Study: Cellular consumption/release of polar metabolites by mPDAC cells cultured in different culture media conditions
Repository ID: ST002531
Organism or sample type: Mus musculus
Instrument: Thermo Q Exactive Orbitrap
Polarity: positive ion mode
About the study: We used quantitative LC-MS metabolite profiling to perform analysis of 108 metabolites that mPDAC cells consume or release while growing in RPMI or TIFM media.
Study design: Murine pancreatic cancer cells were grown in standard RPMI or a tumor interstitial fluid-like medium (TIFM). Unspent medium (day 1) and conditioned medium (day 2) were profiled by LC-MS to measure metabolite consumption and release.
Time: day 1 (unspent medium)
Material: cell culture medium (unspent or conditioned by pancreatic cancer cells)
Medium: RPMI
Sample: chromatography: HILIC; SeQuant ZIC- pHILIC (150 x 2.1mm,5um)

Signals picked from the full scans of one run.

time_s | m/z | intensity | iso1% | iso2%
245 | 104.427 | 4.4e4 | - | -
245 | 85.210 | 4.3e4 | - | -
245 | 256.784 | 4.3e4 | - | -
245 | 162.562 | 4.2e4 | - | -
246 | 195.082 | 3.3e5 | - | -
246 | 424.003 | 7.8e4 | - | -
246 | 224.092 | 7.3e4 | - | -
246 | 662.517 | 7.3e4 | - | -
246 | 159.622 | 7.3e4 | - | -
246 | 144.928 | 6.8e4 | - | -
246 | 116.003 | 6.0e4 | - | -
246 | 195.077 | 5.9e4 | - | -
246 | 346.145 | 5.7e4 | - | -
246 | 137.108 | 5.5e4 | - | -
246 | 192.272 | 5.1e4 | - | -
246 | 586.859 | 5.0e4 | - | -
246 | 155.118 | 4.8e4 | - | -
246 | 441.389 | 4.7e4 | - | -
246 | 92.482 | 4.7e4 | - | -
246 | 165.625 | 4.7e4 | - | -
246 | 469.813 | 4.6e4 | - | -
246 | 136.105 | 4.6e4 | - | -
246 | 546.401 | 4.5e4 | - | -
246 | 146.713 | 4.4e4 | - | -
246 | 351.036 | 4.3e4 | - | -
246 | 188.445 | 4.1e4 | - | -
246 | 228.233 | 4.1e4 | - | -
246 | 320.608 | 4.0e4 | - | -
247 | 171.079 | 4.3e5 | - | -
247 | 290.116 | 2.8e5 | - | -
247 | 377.146 | 2.0e5 | - | -
247 | 193.098 | 1.9e5 | - | -
247 | 352.033 | 1.4e5 | - | -
247 | 169.098 | 8.9e4 | - | -
247 | 192.135 | 8.3e4 | - | -
247 | 496.422 | 7.8e4 | - | -
247 | 132.075 | 7.7e4 | - | -
247 | 248.059 | 6.9e4 | - | -
247 | 179.126 | 5.9e4 | - | -
247 | 238.200 | 5.9e4 | - | -
247 | 221.040 | 5.6e4 | - | -
247 | 216.327 | 5.5e4 | - | -
247 | 242.114 | 5.5e4 | - | -
247 | 362.290 | 5.1e4 | - | -
247 | 159.620 | 5.1e4 | - | -
247 | 388.255 | 5.0e4 | - | -
247 | 188.486 | 4.8e4 | - | -
247 | 638.340 | 4.6e4 | - | -
247 | 264.963 | 4.5e4 | - | -
247 | 368.426 | 4.2e4 | - | -
247 | 115.997 | 4.2e4 | - | -
247 | 121.251 | 4.1e4 | - | -
248 | 170.075 | 6.3e5 | - | -
248 | 347.141 | 2.2e5 | - | -
248 | 170.064 | 2.2e5 | - | -
248 | 170.102 | 2.0e5 | - | -
248 | 170.096 | 1.3e5 | - | -
248 | 233.114 | 6.9e4 | - | -
248 | 129.139 | 5.9e4 | - | -
248 | 634.452 | 5.7e4 | - | -
248 | 130.050 | 4.8e4 | - | -
248 | 164.137 | 4.5e4 | - | -
248 | 250.891 | 4.4e4 | - | -
248 | 662.496 | 4.3e4 | - | -
249 | 121.040 | 1.7e5 | - | -
249 | 119.072 | 1.2e5 | - | -
249 | 163.089 | 6.7e4 | - | -
249 | 341.043 | 6.7e4 | - | -
249 | 156.139 | 6.1e4 | - | -
249 | 250.178 | 5.7e4 | - | -
249 | 353.267 | 5.6e4 | - | -
249 | 318.196 | 5.5e4 | - | -
249 | 201.113 | 4.6e4 | - | -
249 | 413.267 | 4.3e4 | - | -
249 | 133.073 | 4.3e4 | - | -
251 | 240.192 | 7.7e4 | - | -
251 | 269.139 | 6.8e4 | - | -
251 | 258.147 | 5.9e4 | - | -
251 | 240.136 | 5.2e4 | - | -
251 | 163.108 | 4.4e4 | - | -
251 | 304.300 | 4.3e4 | - | -
251 | 213.114 | 4.0e4 | - | -
252 | 234.134 | 4.3e4 | - | -
252 | 314.180 | 4.2e4 | - | -
252 | 399.891 | 4.1e4 | - | -
253 | 168.066 | 9.5e4 | - | -
253 | 205.091 | 7.6e4 | - | -
253 | 191.165 | 5.1e4 | - | -
253 | 228.269 | 4.8e4 | - | -
254 | 176.092 | 9.4e4 | - | -
254 | 221.142 | 6.2e4 | - | -
254 | 199.108 | 4.6e4 | - | -
254 | 217.107 | 4.3e4 | - | -
255 | 165.105 | 1.4e5 | - | -
255 | 216.160 | 8.2e4 | - | -
255 | 232.155 | 5.5e4 | - | -
257 | 316.118 | 6.2e4 | - | -
257 | 390.322 | 4.9e4 | - | -
258 | 238.108 | 3.7e5 | - | -
258 | 328.140 | 2.1e5 | 16 | -
258 | 191.104 | 5.4e4 | - | -
258 | 104.074 | 5.2e4 | - | -
258 | 678.478 | 4.3e4 | - | -
258 | 192.102 | 4.0e4 | - | -
259 | 245.125 | 1.0e5 | - | -
259 | 124.040 | 7.0e4 | - | -
259 | 164.092 | 6.6e4 | - | -
260 | 89.079 | 4.2e4 | - | -
262 | 226.149 | 4.1e4 | - | -
262 | 239.111 | 4.1e4 | - | -
263 | 226.129 | 2.8e5 | - | -
263 | 209.102 | 2.3e5 | - | -
263 | 247.124 | 6.4e4 | - | -
265 | 77.070 | 7.8e4 | - | -
265 | 168.150 | 7.7e4 | - | -
265 | 167.093 | 4.1e4 | - | -
265 | 231.084 | 4.0e4 | - | -
266 | 281.202 | 1.1e5 | - | -
266 | 104.067 | 4.9e4 | - | -
266 | 212.085 | 4.1e4 | - | -
268 | 219.135 | 1.8e5 | - | -
268 | 237.137 | 8.9e4 | - | -
268 | 130.065 | 5.3e4 | - | -
268 | 205.074 | 5.3e4 | - | -
268 | 173.117 | 5.2e4 | - | -
268 | 145.067 | 4.9e4 | - | -
268 | 256.176 | 4.4e4 | - | -
268 | 224.129 | 4.4e4 | - | -
269 | 146.082 | 1.5e5 | - | -
269 | 386.101 | 7.0e4 | - | -
269 | 281.123 | 5.4e4 | - | -
270 | 268.105 | 1.4e5 | - | -
270 | 206.082 | 9.6e4 | - | -
270 | 281.116 | 6.8e4 | - | -
270 | 274.108 | 5.5e4 | - | -
270 | 145.061 | 4.0e4 | - | -
271 | 282.127 | 5.7e5 | - | -
271 | 278.138 | 4.6e5 | - | -
271 | 387.097 | 2.2e5 | - | -
271 | 323.175 | 9.8e4 | - | -
271 | 177.124 | 9.0e4 | - | -
271 | 70.780 | 6.6e4 | - | -
271 | 378.072 | 5.4e4 | - | -
271 | 277.135 | 4.4e4 | - | -
272 | 163.098 | 7.7e4 | - | -
272 | 243.134 | 5.1e4 | - | -
272 | 198.135 | 4.7e4 | - | -
272 | 366.373 | 4.7e4 | - | -
275 | 283.140 | 1.5e5 | - | -
275 | 328.131 | 1.1e5 | - | -
275 | 402.127 | 1.1e5 | - | -
275 | 183.116 | 7.3e4 | - | -
275 | 283.102 | 6.1e4 | - | -
275 | 268.151 | 5.5e4 | - | -
275 | 136.097 | 4.3e4 | - | -
275 | 370.234 | 4.0e4 | - | -
277 | 189.124 | 5.9e4 | - | -
279 | 178.108 | 1.6e5 | - | -
279 | 224.092 | 1.3e5 | - | -
280 | 114.092 | 5.3e4 | - | -
281 | 130.062 | 5.2e4 | - | -
281 | 185.105 | 4.3e4 | - | -
282 | 128.954 | 3.0e5 | - | -
282 | 135.115 | 8.5e4 | - | -
282 | 144.102 | 4.4e4 | - | -
283 | 282.166 | 1.2e5 | - | -
283 | 177.116 | 4.1e4 | - | -
285 | 166.090 | 3.3e5 | - | -
285 | 268.143 | 1.0e5 | - | -
285 | 250.140 | 9.7e4 | - | -
286 | 276.145 | 2.0e5 | - | -
286 | 104.074 | 5.2e4 | - | -
287 | 158.082 | 1.9e5 | - | -
287 | 324.126 | 1.8e5 | - | -
287 | 115.087 | 7.7e4 | - | -
287 | 326.127 | 5.4e4 | - | -
288 | 141.073 | 1.4e5 | - | -
288 | 182.082 | 4.3e4 | - | -
289 | 327.125 | 9.4e4 | - | -
291 | 136.062 | 3.7e5 | - | -
291 | 162.105 | 1.4e5 | - | -
291 | 142.086 | 8.3e4 | - | -
292 | 142.076 | 2.8e5 | - | -
292 | 164.121 | 9.8e4 | - | -
292 | 119.100 | 4.2e4 | - | -
293 | 140.076 | 6.2e5 | - | -
293 | 182.106 | 1.2e5 | - | -
293 | 196.066 | 5.0e4 | - | -
294 | 288.124 | 9.9e4 | - | -
294 | 203.114 | 4.9e4 | - | -
294 | 638.262 | 4.7e4 | - | -
294 | 244.141 | 4.7e4 | - | -
294 | 120.056 | 4.4e4 | - | -
295 | 206.123 | 2.4e5 | - | -
295 | 141.084 | 1.1e5 | - | -
295 | 258.171 | 1.0e5 | - | -
295 | 137.037 | 4.4e4 | - | -
298 | 210.134 | 2.0e5 | - | -
299 | 134.027 | 8.9e4 | - | -
299 | 104.067 | 4.5e4 | - | -
300 | 144.066 | 8.0e4 | - | -
300 | 98.072 | 4.3e4 | - | -
302 | 146.093 | 4.1e4 | - | -
303 | 142.123 | 5.3e4 | - | -
303 | 388.255 | 4.9e4 | - | -
303 | 238.156 | 4.7e4 | - | -
303 | 180.106 | 4.6e4 | - | -
303 | 638.250 | 4.6e4 | - | -
303 | 174.186 | 4.2e4 | - | -
304 | 117.081 | 3.7e5 | - | -
304 | 135.067 | 1.2e5 | - | -
304 | 309.152 | 8.9e4 | - | -
304 | 275.278 | 4.1e4 | - | -
305 | 146.118 | 3.5e5 | - | -
305 | 117.072 | 2.1e5 | - | -
305 | 117.096 | 1.7e5 | - | -
305 | 322.911 | 9.4e4 | - | -
305 | 234.918 | 6.0e4 | - | -
305 | 128.082 | 5.0e4 | - | -
305 | 182.112 | 4.6e4 | - | -
305 | 335.098 | 4.6e4 | - | -
306 | 112.087 | 1.5e5 | - | -
306 | 111.056 | 7.3e4 | - | -
306 | 117.118 | 6.8e4 | - | -
306 | 102.128 | 6.6e4 | - | -
306 | 156.102 | 4.9e4 | - | -
306 | 444.895 | 4.7e4 | - | -
308 | 202.108 | 2.5e5 | - | -
308 | 117.097 | 2.1e5 | - | -
308 | 172.093 | 8.2e4 | - | -
308 | 151.087 | 7.5e4 | - | -
308 | 234.160 | 7.4e4 | - | -
308 | 217.119 | 6.6e4 | - | -
308 | 100.076 | 6.3e4 | - | -
308 | 356.221 | 6.1e4 | - | -
308 | 168.946 | 5.4e4 | - | -
308 | 332.150 | 5.1e4 | - | -
308 | 133.064 | 4.9e4 | - | -
308 | 662.509 | 4.8e4 | - | -
308 | 604.385 | 4.1e4 | - | -
309 | 183.116 | 6.3e5 | - | -
309 | 139.067 | 3.5e5 | - | -
309 | 158.112 | 2.0e5 | - | -
309 | 211.138 | 1.0e5 | - | -
309 | 324.092 | 1.0e5 | - | -
309 | 345.226 | 9.3e4 | - | -
309 | 264.124 | 6.5e4 | - | -
309 | 531.291 | 6.2e4 | - | -
309 | 326.197 | 5.7e4 | - | -
309 | 234.186 | 4.8e4 | - | -
309 | 138.092 | 4.7e4 | - | -
309 | 237.124 | 4.7e4 | - | -
309 | 384.585 | 4.2e4 | - | -
309 | 333.122 | 4.1e4 | - | -
310 | 116.079 | 4.1e5 | - | -
310 | 89.090 | 3.2e5 | - | -
310 | 454.420 | 2.8e5 | 36 | -
310 | 336.196 | 1.9e5 | - | -
310 | 184.097 | 1.4e5 | - | -
310 | 328.173 | 1.1e5 | - | -
310 | 230.145 | 8.7e4 | - | -
310 | 193.127 | 6.2e4 | - | -
310 | 115.070 | 5.9e4 | - | -
310 | 165.105 | 5.9e4 | - | -
310 | 518.902 | 4.3e4 | - | -
311 | 251.131 | 3.2e5 | - | -
311 | 355.217 | 3.1e5 | - | -
311 | 444.218 | 1.1e5 | - | -
311 | 246.115 | 6.6e4 | - | -
311 | 180.094 | 6.4e4 | - | -
311 | 246.171 | 5.7e4 | - | -
312 | 228.173 | 4.4e5 | - | -
312 | 117.074 | 1.5e5 | - | -
312 | 117.092 | 1.4e5 | - | -
312 | 117.099 | 1.3e5 | - | -
312 | 117.077 | 1.2e5 | - | -
312 | 218.139 | 9.4e4 | - | -
312 | 117.102 | 8.6e4 | - | -
312 | 300.202 | 6.3e4 | - | -
312 | 231.153 | 5.3e4 | - | -
312 | 175.098 | 4.6e4 | - | -
314 | 228.145 | 2.3e5 | - | -
314 | 255.145 | 6.7e4 | - | -
314 | 211.170 | 6.6e4 | - | -
314 | 354.286 | 5.8e4 | - | -
314 | 540.536 | 5.1e4 | - | -
314 | 97.076 | 4.7e4 | - | -
314 | 556.443 | 4.2e4 | - | -
315 | 209.154 | 7.5e4 | - | -
315 | 292.119 | 7.2e4 | - | -
315 | 226.108 | 5.3e4 | - | -
315 | 261.160 | 5.0e4 | - | -
316 | 361.174 | 3.2e5 | - | -
316 | 237.087 | 1.4e5 | - | -
316 | 220.133 | 1.2e5 | - | -
316 | 134.060 | 8.3e4 | - | -
316 | 522.873 | 6.7e4 | - | -
316 | 278.212 | 4.6e4 | - | -
317 | 350.121 | 1.2e5 | - | -
317 | 135.123 | 1.1e5 | - | -
317 | 264.160 | 6.2e4 | - | -
317 | 648.463 | 6.0e4 | - | -
317 | 540.448 | 4.9e4 | - | -
317 | 278.248 | 4.7e4 | - | -
317 | 385.326 | 4.2e4 | - | -
318 | 177.069 | 1.7e5 | - | -
318 | 159.618 | 5.2e4 | - | -
320 | 152.071 | 2.2e5 | - | -
320 | 253.196 | 7.2e4 | - | -
320 | 272.151 | 5.4e4 | - | -
321 | 198.088 | 3.7e5 | - | -
321 | 204.124 | 1.6e5 | - | -
321 | 348.159 | 1.4e5 | - | -
321 | 344.229 | 7.6e4 | - | -
321 | 134.147 | 7.4e4 | - | -
321 | 108.068 | 7.4e4 | - | -
321 | 125.091 | 6.0e4 | - | -
321 | 75.100 | 5.8e4 | - | -
322 | 153.141 | 2.8e5 | - | -
322 | 267.078 | 2.8e5 | - | -
322 | 166.067 | 2.6e5 | - | -
322 | 316.118 | 1.6e5 | - | -
322 | 341.050 | 9.5e4 | - | -
322 | 798.695 | 8.8e4 | - | -
322 | 167.101 | 8.0e4 | - | -
322 | 86.097 | 7.9e4 | - | -
322 | 188.480 | 7.4e4 | - | -
322 | 158.097 | 6.6e4 | - | -
322 | 586.851 | 6.6e4 | - | -
322 | 104.062 | 6.1e4 | - | -
322 | 166.176 | 5.6e4 | - | -
322 | 115.980 | 5.0e4 | - | -
323 | 131.091 | 2.5e5 | - | -
323 | 166.133 | 1.0e5 | - | -
323 | 166.041 | 9.2e4 | - | -
323 | 496.421 | 8.6e4 | - | -
323 | 199.145 | 7.8e4 | - | -
323 | 570.458 | 7.7e4 | - | -
323 | 205.905 | 7.1e4 | - | -
323 | 411.561 | 6.7e4 | - | -
323 | 121.251 | 6.1e4 | - | -
323 | 264.963 | 5.7e4 | - | -
323 | 437.018 | 5.6e4 | - | -
323 | 168.777 | 5.5e4 | - | -
323 | 232.647 | 5.5e4 | - | -
323 | 282.183 | 5.4e4 | - | -
323 | 133.063 | 5.4e4 | - | -
323 | 155.739 | 5.3e4 | - | -
323 | 122.097 | 4.9e4 | - | -
323 | 75.486 | 4.4e4 | - | -
324 | 103.054 | 3.4e5 | - | -
324 | 277.166 | 2.1e5 | - | -
324 | 77.039 | 1.9e5 | - | -
324 | 158.118 | 1.6e5 | - | -
324 | 91.054 | 1.4e5 | - | -
324 | 214.100 | 1.2e5 | - | -
324 | 865.321 | 1.2e5 | - | -
324 | 161.108 | 1.0e5 | - | -
324 | 187.108 | 9.8e4 | - | -
324 | 170.118 | 9.2e4 | - | -
324 | 753.792 | 8.2e4 | - | -
324 | 287.220 | 7.5e4 | - | -
324 | 340.349 | 7.4e4 | - | -
324 | 162.562 | 7.1e4 | - | -
324 | 162.097 | 6.7e4 | - | -
324 | 128.709 | 6.6e4 | - | -
324 | 199.108 | 6.5e4 | - | -
324 | 165.625 | 6.0e4 | - | -
324 | 104.427 | 5.5e4 | - | -
324 | 152.945 | 5.1e4 | - | -
324 | 93.019 | 4.7e4 | - | -
324 | 88.810 | 4.6e4 | - | -
324 | 85.208 | 4.4e4 | - | -
324 | 91.725 | 4.1e4 | - | -
326 | 131.049 | 5.3e5 | - | -
326 | 159.562 | 1.7e5 | - | -
326 | 638.257 | 1.4e5 | - | -
326 | 195.088 | 1.3e5 | - | -
326 | 487.990 | 1.2e5 | - | -
326 | 159.621 | 9.4e4 | - | -
326 | 424.001 | 9.3e4 | - | -
326 | 250.890 | 8.1e4 | - | -
326 | 548.299 | 7.6e4 | - | -
326 | 85.219 | 6.8e4 | - | -
326 | 79.115 | 6.4e4 | - | -
326 | 133.073 | 6.1e4 | - | -
326 | 94.785 | 5.9e4 | - | -
326 | 320.608 | 5.7e4 | - | -
326 | 128.082 | 5.7e4 | - | -
326 | 271.431 | 5.6e4 | - | -
326 | 211.764 | 5.6e4 | - | -
326 | 72.699 | 5.4e4 | - | -
326 | 159.556 | 5.2e4 | - | -
326 | 125.920 | 5.1e4 | - | -
326 | 103.912 | 4.1e4 | - | -
327 | 149.060 | 6.3e5 | - | -
327 | 250.043 | 1.5e5 | - | -
327 | 107.049 | 1.3e5 | - | -
327 | 331.166 | 9.2e4 | - | -
327 | 146.713 | 7.4e4 | - | -
